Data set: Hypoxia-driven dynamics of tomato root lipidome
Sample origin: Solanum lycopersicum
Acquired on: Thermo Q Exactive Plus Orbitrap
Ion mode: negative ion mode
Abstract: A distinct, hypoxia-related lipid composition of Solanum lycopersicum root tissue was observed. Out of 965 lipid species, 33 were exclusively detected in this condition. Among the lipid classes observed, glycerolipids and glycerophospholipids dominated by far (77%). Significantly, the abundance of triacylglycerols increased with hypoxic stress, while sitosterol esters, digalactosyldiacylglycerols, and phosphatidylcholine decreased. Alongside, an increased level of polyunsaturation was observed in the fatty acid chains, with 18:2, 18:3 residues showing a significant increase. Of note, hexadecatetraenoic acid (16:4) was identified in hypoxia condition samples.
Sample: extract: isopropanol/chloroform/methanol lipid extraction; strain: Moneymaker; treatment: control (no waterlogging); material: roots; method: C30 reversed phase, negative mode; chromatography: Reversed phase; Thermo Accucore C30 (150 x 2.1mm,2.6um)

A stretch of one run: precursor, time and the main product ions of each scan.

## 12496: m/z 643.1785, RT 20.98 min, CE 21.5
* '100.932': 18
* '115.919': 46
* '158.975': 100
* '194.206': 5
* '208.136': 4
* '230.264': 4
* '265.084': 4
* '428.152': 5
* '491.581': 4

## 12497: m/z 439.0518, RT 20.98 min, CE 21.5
* '68.994': 8
* '95.056': 9
* '112.984': 81
* '325.059': 100
* '421.083': 9

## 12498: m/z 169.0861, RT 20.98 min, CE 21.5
* '66.022': 4
* '69.006': 100
* '97.064': 8
* '119.839': 4
* '125.059': 6
* '125.096': 49
* '169.086': 27

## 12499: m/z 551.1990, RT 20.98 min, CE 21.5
* '68.994': 8
* '112.984': 100
* '257.914': 3
* '444.368': 3

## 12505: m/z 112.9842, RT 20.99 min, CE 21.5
* '68.994': 100
* '112.984': 9

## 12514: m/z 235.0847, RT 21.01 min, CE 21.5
* '70.933': 25
* '70.937': 93
* '89.924': 18
* '90.932': 75
* '102.932': 15
* '103.919': 21
* '106.927': 22
* '128.984': 26
* '145.016': 100
* '146.959': 70
* '162.958': 15
* '176.023': 17
* '178.041': 18
* '202.900': 17
* '202.939': 32
* '205.117': 16
* '216.003': 15

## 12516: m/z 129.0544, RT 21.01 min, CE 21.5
* '52.959': 22
* '84.984': 55
* '85.028': 46
* '99.924': 100
* '101.024': 28
* '129.054': 37

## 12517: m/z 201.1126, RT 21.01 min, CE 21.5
* '96.104': 8
* '99.924': 80
* '112.938': 33
* '116.927': 9
* '139.112': 15
* '156.894': 48
* '157.086': 9
* '158.892': 26
* '159.893': 35
* '183.102': 15
* '201.112': 100

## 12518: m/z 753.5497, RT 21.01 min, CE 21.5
* '68.994': 12
* '71.037': 7
* '71.041': 13
* '112.984': 100
* '301.679': 4
* '631.745': 4

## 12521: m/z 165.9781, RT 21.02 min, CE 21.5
* '57.975': 1
* '134.006': 1
* '165.978': 100

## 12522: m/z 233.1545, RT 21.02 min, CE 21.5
* '70.996': 1
* '70.999': 1
* '83.048': 1
* '112.998': 1
* '188.941': 2
* '201.939': 1
* '233.154': 100

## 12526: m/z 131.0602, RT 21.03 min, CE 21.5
* '85.065': 4
* '87.044': 16
* '90.940': 3
* '99.924': 10
* '113.925': 50
* '131.060': 100
